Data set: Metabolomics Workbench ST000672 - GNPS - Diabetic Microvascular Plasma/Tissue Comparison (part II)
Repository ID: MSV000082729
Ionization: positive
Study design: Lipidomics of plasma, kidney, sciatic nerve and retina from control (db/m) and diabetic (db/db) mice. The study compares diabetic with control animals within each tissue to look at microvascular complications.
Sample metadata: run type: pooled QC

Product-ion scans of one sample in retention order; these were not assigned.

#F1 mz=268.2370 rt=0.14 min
m/z (Th)	intensity
143.148	100
209.156	68
251.174	40
152.100	36
126.086	31
84.079	21
167.145	19
191.148	16
125.103	15
108.076	15
149.018	12
251.146	11
185.155	10
226.145	10
59.049	10
167.111	10
117.085	9
250.169	9
98.978	8
127.083	7
167.016	7
251.101	7

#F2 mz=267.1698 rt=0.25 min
m/z (Th)	intensity
98.980	100
184.171	81
146.910	30
184.135	21
183.089	16
225.112	14
155.039	14
249.182	9
167.144	7
84.079	7
156.069	5
141.056	5

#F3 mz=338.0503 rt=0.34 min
m/z (Th)	intensity
179.039	100
177.043	87
71.038	21
285.047	21
88.065	17
232.041	14
230.051	12
194.072	9
293.100	8
124.038	7
265.093	7
141.070	6
302.025	6
73.035	5
105.090	5
336.047	4
196.060	4
258.045	4
126.034	4
107.091	3

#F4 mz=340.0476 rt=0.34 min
m/z (Th)	intensity
179.041	100
181.037	34
177.045	33
280.095	20
285.055	16
323.212	16
322.117	16
322.160	14
287.047	13
323.103	13
224.025	12
340.052	11
90.063	9
196.062	9
143.064	8
176.071	8
88.065	8
107.092	7
164.024	7
71.039	6
282.092	6
162.048	6

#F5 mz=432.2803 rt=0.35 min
m/z (Th)	intensity
432.280	100
415.253	77
133.086	12
177.113	8
89.061	8
256.820	5
316.777	4
198.861	4
156.042	4
221.140	3
268.101	3
80.948	2
82.951	2

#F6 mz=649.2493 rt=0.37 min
m/z (Th)	intensity
649.249	100
292.874	40
136.939	37
300.943	33
316.921	31
485.048	30
403.043	29
371.027	27
276.903	23
456.880	23
386.997	22
299.133	20
302.947	20
588.949	19
631.246	19
291.037	19
551.030	18
490.986	18
218.942	17
112.897	17
332.891	17
548.968	16

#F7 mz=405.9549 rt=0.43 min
m/z (Th)	intensity
405.955	100
346.022	31
389.186	20
308.016	7
242.000	4
361.962	3
389.266	3
105.072	2
268.127	2
121.066	2
388.190	2
106.072	2
122.069	2
324.123	1
284.033	1
172.979	1
307.006	1
284.011	1
111.045	1

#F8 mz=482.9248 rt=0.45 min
m/z (Th)	intensity
482.922	100
400.904	79
324.908	71
422.880	63
138.936	55
160.896	52
220.939	46
401.005	45
302.953	44
303.039	44
284.965	43
401.060	42
136.940	40
318.921	34
318.913	33
438.922	29
438.993	29
302.897	29
422.937	23
447.304	18
439.175	18
274.912	14

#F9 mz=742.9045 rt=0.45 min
m/z (Th)	intensity
425.131	100
683.141	77
409.165	64
414.217	54
562.963	30
357.141	21
742.902	20
681.203	19
546.958	17
496.896	16
616.962	14
283.051	12
497.099	12
682.139	10
681.133	10
624.948	9
578.888	9
427.115	8
398.248	7
425.160	6
638.829	5
578.871	4

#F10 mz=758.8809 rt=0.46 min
m/z (Th)	intensity
425.128	100
414.211	88
372.165	79
426.136	70
373.169	28
427.124	27
184.072	21
409.159	21
398.241	21
699.127	21
352.881	20
697.128	14
355.072	10
638.950	7
367.040	5

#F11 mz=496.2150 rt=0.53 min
m/z (Th)	intensity
414.214	100
398.241	13
496.222	12
461.331	11
479.336	11
443.313	5
249.184	4

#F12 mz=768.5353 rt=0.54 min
m/z (Th)	intensity
376.259	100
393.286	81
768.534	22
751.510	19

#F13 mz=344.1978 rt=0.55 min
m/z (Th)	intensity
327.078	100
327.007	88
344.198	75
98.986	49
286.144	40
250.997	35
59.063	33
174.992	31
201.055	21
309.241	13
215.027	11
226.088	10
251.051	7
327.211	7
327.191	6
327.039	6
152.062	6
291.194	5
233.037	5
327.246	4
281.206	4
161.131	3

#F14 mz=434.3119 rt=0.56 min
m/z (Th)	intensity
434.311	100
417.218	16
59.063	11
119.085	4
120.090	3
376.257	2
135.080	2
136.085	1
389.175	1
121.092	1
416.322	1
283.141	1
416.222	1

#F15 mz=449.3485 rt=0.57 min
m/z (Th)	intensity
449.346	100
74.098	13
376.260	11
413.316	2
431.304	2
432.207	1
432.314	1
292.209	1
431.279	1
395.297	1
362.114	1
353.215	1
274.193	1

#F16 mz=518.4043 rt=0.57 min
m/z (Th)	intensity
143.154	100
518.399	19
483.358	7
143.116	7
465.343	4

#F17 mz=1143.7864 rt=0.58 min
m/z (Th)	intensity
393.285	100
768.535	85
376.258	67
751.507	32
1143.789	25

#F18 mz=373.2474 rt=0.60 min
m/z (Th)	intensity
286.143	100
88.113	71
373.248	56
201.054	28
135.043	5
177.082	4
176.082	4
148.049	4
356.111	3

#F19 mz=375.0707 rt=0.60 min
m/z (Th)	intensity
283.107	100
256.962	64
357.273	49
88.110	26
357.289	24
288.172	22
257.232	21
202.056	14
89.111	14
105.074	10
219.168	10
88.117	9
135.045	7
255.168	5
176.076	4

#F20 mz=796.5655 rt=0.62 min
m/z (Th)	intensity
421.316	100
376.257	40
796.567	13
410.164	5
409.162	4

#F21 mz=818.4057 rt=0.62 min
m/z (Th)	intensity
415.212	100
432.234	60
818.412	34
387.179	27
119.085	12
404.200	11
404.218	7
281.138	4
135.083	3

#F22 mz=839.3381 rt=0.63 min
m/z (Th)	intensity
464.366	100
463.363	84
453.166	57
425.135	15
839.335	10
88.113	3

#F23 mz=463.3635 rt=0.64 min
m/z (Th)	intensity
463.363	100
88.114	59
376.259	11

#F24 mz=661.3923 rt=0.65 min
m/z (Th)	intensity
286.144	100
661.399	46
201.056	13
437.198	10
376.266	8
601.326	4
601.221	4

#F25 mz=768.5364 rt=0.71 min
m/z (Th)	intensity
376.259	100
393.285	54
768.536	23
751.509	9

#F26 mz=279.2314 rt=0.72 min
m/z (Th)	intensity
98.976	100
159.032	60
158.996	49
279.230	36
149.023	30
201.047	21
219.055	19
219.088	13
219.017	7
81.072	6
67.057	6
95.086	5
137.132	4
261.222	4
205.089	3
54.989	3

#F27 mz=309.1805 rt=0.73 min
m/z (Th)	intensity
309.183	100
278.033	5
249.057	2
251.167	2
161.979	2
160.974	2
291.168	2
98.978	1
291.190	1
291.235	1
249.009	1
226.154	1
57.071	1
291.138	1
249.108	1
143.003	1
128.989	1
123.123	1
209.124	1

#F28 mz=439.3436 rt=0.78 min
m/z (Th)	intensity
421.325	100
403.320	87
375.320	39
385.305	26
289.224	18
379.055	11
379.192	11
264.231	10
376.247	9
321.236	8
319.224	8
88.110	7
422.327	6
173.126	6
157.098	6
340.238	5

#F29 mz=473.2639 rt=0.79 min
m/z (Th)	intensity
473.263	100
59.064	17
437.355	5
437.310	3
350.298	2
455.351	2
321.228	1
301.214	1
240.168	1
121.073	1
102.131	1

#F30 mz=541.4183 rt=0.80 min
m/z (Th)	intensity
523.378	100
319.229	82
470.342	76
59.062	60
460.367	56
481.315	53
524.409	47
481.180	45
524.378	45
505.333	44
505.440	44
481.295	43
481.242	38
230.245	37
488.357	37
505.423	33
481.266	32
463.314	31
437.182	24
409.330	24
59.070	22
488.380	21
